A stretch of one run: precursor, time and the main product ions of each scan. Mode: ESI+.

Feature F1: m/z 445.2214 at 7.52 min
main peaks (10-100%): 427.209 409.198 381.206 187.112 173.096 163.112 161.096 159.117 157.101 149.097 145.101 135.081 131.086 123.081 121.102 119.086 109.101 107.086 105.070 95.086 93.071 81.070

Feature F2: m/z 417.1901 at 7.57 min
main peaks (10-100%): 399.220 399.169 381.206 371.183 353.212 353.180 191.107 173.096 161.096 157.101 155.071 145.101 135.081 133.101 123.080 121.101 119.086 109.102 107.086 105.070 95.086 91.055

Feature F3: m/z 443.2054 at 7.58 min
main peaks (10-100%): 443.204 425.243 425.188 407.178 379.190 173.096 171.117 161.096 159.117 157.101 149.097 145.101 135.081 133.101 123.081 121.102 119.085 109.102 107.086 105.070 95.086 93.070

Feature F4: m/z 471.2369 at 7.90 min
main peaks (10-100%): 453.222 453.156 189.091 187.112 173.133 173.097 171.117 161.096 159.117 157.101 149.096 147.117 145.101 135.081 133.101 123.081 121.101 119.085 109.102 109.065 107.086 95.086

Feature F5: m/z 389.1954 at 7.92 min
main peaks (10-100%): 389.194 371.228 371.182 353.212 353.175 343.228 343.190 325.179 243.159 189.112 171.117 135.081 133.101 125.097 123.081 121.101 119.086 109.102 107.086 105.070 95.086 81.070

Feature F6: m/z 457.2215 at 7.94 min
main peaks (10-100%): 457.218 439.254 439.204 189.091 187.112 175.112 173.132 173.096 161.095 159.117 149.096 147.117 145.101 135.080 133.101 121.101 119.085 109.102 107.086 105.070 95.086 81.070

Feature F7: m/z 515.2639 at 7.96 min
main peaks (10-100%): 203.107 189.128 175.112 173.096 171.117 161.133 159.116 157.101 149.096 147.117 147.081 145.101 143.086 135.080 133.101 123.081 121.101 119.086 107.086 105.070 95.086 93.070

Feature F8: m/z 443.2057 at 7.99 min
main peaks (10-100%): 425.240 425.190 379.228 187.112 175.112 173.133 173.096 171.117 159.117 157.101 149.096 147.117 145.101 135.081 133.101 121.101 119.086 109.102 107.086 105.070 95.086 81.070

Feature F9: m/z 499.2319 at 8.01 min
main peaks (10-100%): 499.226 229.122 217.122 213.127 201.128 175.112 173.133 173.096 171.117 161.096 159.117 157.101 145.101 135.080 133.101 123.081 121.101 119.085 107.086 105.070 95.086 81.071

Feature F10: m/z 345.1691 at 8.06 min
main peaks (10-100%): 345.168 327.196 327.159 309.148 299.201 299.164 285.180 281.154 239.143 229.122 173.081 159.117 157.101 155.070 145.101 135.080 133.102 119.086 109.101 107.086 95.086 83.050

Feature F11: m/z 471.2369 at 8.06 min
main peaks (10-100%): 453.228 187.112 175.112 173.133 171.117 161.096 159.117 157.101 149.096 147.080 145.101 135.117 135.080 133.101 123.080 121.101 119.086 109.102 107.086 95.086 93.070 81.070

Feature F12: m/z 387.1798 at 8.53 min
main peaks (10-100%): 387.178 193.122 175.112 147.117 137.060 135.044
other peaks (0-10%): 369.209 369.166 341.173 323.200 323.163 305.154 195.065 133.101 133.065 131.049 119.086 107.086 105.070 93.070 91.055 79.055

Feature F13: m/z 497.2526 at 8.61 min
main peaks (10-100%): 497.253 479.237 366.256 229.122 201.128 175.112 173.096 171.117 161.097 159.117 157.101 145.101 135.080 133.101 131.085 121.102 119.086 107.086 105.070 93.070 86.097 81.070

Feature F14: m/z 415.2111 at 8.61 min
main peaks (10-100%): 415.208 397.243 397.194 379.228 351.233 189.092 175.112 161.096 159.117 157.102 147.117 145.101 135.080 133.101 121.101 119.086 109.102 107.086 105.070 95.086 93.070 81.070

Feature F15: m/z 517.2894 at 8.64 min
main peaks (10-100%): 517.289 432.235 275.161
other peaks (0-10%): 386.230 319.151 301.141

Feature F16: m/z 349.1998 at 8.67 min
main peaks (10-100%): 349.199 331.190 285.185
other peaks (0-10%): 313.180 303.193 243.174 229.122 203.143 187.112 173.132 171.117 159.117 147.117 145.101 133.101 119.086 109.102 107.086 105.070 95.086 83.050 81.070

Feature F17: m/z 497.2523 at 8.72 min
main peaks (10-100%): 497.253 479.249 479.200 225.091 189.127 175.113 173.097 159.117 157.101 145.101 135.080 133.101 131.085 123.080 121.101 119.086 109.102 107.086 105.070 95.086 93.070 81.070

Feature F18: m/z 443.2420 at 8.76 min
main peaks (10-100%): 443.247 425.234 177.128 175.112 173.133 163.112 161.096 159.117 149.096 147.117 145.101 135.081 133.102 123.081 121.101 119.086 109.101 107.086 105.070 95.086 93.070 81.070

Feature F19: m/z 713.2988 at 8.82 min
main peaks (10-100%): 713.295 567.237 541.225 369.153 161.096
other peaks (0-10%): 631.896 538.543 213.128 205.123 189.128 173.082 169.924 145.101 121.101 119.086 107.086 83.050 80.061

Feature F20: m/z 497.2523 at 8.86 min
main peaks (10-100%): 497.256 249.112 203.144 203.107 191.106 189.127 187.111 173.096 159.117 149.096 147.116 145.101 135.081 133.101 131.086 121.101 119.086 109.101 107.086 105.070 95.086 93.070

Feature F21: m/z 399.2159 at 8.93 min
main peaks (10-100%): 399.215 381.244 381.204 353.211 335.201 193.122 175.112 171.117 161.096 159.117 147.117 145.101 135.080 133.101 123.081 121.101 119.086 107.086 105.070 95.086 93.070 81.070

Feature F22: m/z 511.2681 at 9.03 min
main peaks (10-100%): 511.267 493.258 189.090 161.133 149.096 145.101 119.086 109.102 107.086
other peaks (0-10%): 231.138 229.121 217.123 201.127 189.128 173.132 161.096 123.081 113.060 105.070 95.086 93.070 81.071

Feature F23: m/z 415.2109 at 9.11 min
main peaks (10-100%): 397.246 397.194 351.232 324.190 286.136 268.126 267.123 193.123 187.075 159.081 149.060 147.117 145.102 133.101 121.102 119.086 109.102 107.086 107.050 105.070 95.086 93.070

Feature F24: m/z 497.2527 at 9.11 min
main peaks (10-100%): 497.250 229.122 187.112 171.117 161.096 159.117 149.096 145.101 123.081 119.086 109.102 107.086 95.086 81.070
other peaks (0-10%): 479.244 215.142 173.096 157.100 135.117 135.080 133.101 121.101

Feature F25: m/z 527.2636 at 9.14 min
main peaks (10-100%): 509.251 223.094 217.123 215.142 191.107 187.112 171.117 164.071 159.117 157.101 149.096 145.101 137.096 133.102 123.081 121.102 109.101 109.065 107.086 105.070 95.086 91.055

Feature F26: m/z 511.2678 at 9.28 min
main peaks (10-100%): 511.262 493.258 475.247 161.133 147.117 121.102 119.086 109.065 107.086 105.070
other peaks (0-10%): 175.111 173.132 173.097 171.116 159.117 135.117 135.080 133.101 109.101 95.086 93.071 91.055

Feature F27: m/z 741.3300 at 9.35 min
main peaks (10-100%): 741.327 595.270 569.257 409.178 355.188
other peaks (0-10%): 320.782 201.127 119.086 115.927

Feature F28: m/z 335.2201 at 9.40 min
main peaks (10-100%): 335.220 317.211 289.216 271.205 249.076 229.195 173.132 133.101 121.101 95.086
other peaks (0-10%): 299.200 191.143 189.163 175.149 159.117 145.101 123.117 119.086 109.101 107.086 93.070 81.070

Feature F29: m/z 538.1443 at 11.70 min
main peaks (10-100%): 299.062 281.050 227.022 225.043 223.064 167.055
other peaks (0-10%): 503.108 418.996 417.034 344.975 301.060 300.063 297.084 283.027 239.096 149.045 91.058

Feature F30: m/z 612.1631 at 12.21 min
main peaks (10-100%): 355.070 299.062 285.009 281.051 227.022 225.043 223.064 91.058
other peaks (0-10%): 373.081 371.102 303.020 297.082 283.031 268.978

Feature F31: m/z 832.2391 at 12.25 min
main peaks (10-100%): 415.037 373.079 359.028 355.070 344.977 299.062 285.009 281.051 239.095 225.043 221.085 167.055 149.045 91.058
other peaks (0-10%): 614.154 540.944 429.087 418.993 283.031 268.978 227.023 170.093

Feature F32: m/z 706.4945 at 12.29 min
main peaks (10-100%): 663.454 607.391 551.328 495.266 439.203 383.140 327.078
other peaks (0-10%): 91.948

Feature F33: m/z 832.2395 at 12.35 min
main peaks (10-100%): 373.080 359.028 355.070 344.977 299.061 285.010 281.051 268.978 239.095 225.042 221.084 167.056 149.045 91.058
other peaks (0-10%): 688.048 429.093 418.996 415.037 371.379 303.020 283.031 227.023

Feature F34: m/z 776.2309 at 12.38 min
main peaks (10-100%): 429.088 371.101 359.028 355.070 303.020 299.061 285.009 281.051 268.978 225.043 223.063 167.055 149.045 91.058
other peaks (0-10%): 373.080 344.976 342.996 341.018 297.082 283.030 239.095 227.022

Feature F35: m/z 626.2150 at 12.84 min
main peaks (10-100%): 429.090 373.080 371.101 359.028 355.070 299.061 285.009 281.051 268.978 225.043 223.063 167.055 91.058
other peaks (0-10%): 445.115 342.997 341.018 303.020 297.082 283.030 227.022 149.045 75.027

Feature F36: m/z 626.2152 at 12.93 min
main peaks (10-100%): 429.089 373.081 371.101 359.028 355.070 303.020 299.062 285.010 281.051 268.978 225.043 223.064 167.055 91.058
other peaks (0-10%): 342.997 341.018 297.082 283.030 266.998 239.095 227.022 149.045

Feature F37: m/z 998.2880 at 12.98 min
main peaks (10-100%): 429.088 373.080 371.102 359.028 355.070 303.021 299.061 285.010 281.052 225.043 167.056 149.045 91.058
other peaks (0-10%): 868.396 703.407 638.930 344.974 342.998 328.042 268.979 227.022 223.064

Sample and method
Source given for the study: environmental samples
Mass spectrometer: Q Exactive
Preparation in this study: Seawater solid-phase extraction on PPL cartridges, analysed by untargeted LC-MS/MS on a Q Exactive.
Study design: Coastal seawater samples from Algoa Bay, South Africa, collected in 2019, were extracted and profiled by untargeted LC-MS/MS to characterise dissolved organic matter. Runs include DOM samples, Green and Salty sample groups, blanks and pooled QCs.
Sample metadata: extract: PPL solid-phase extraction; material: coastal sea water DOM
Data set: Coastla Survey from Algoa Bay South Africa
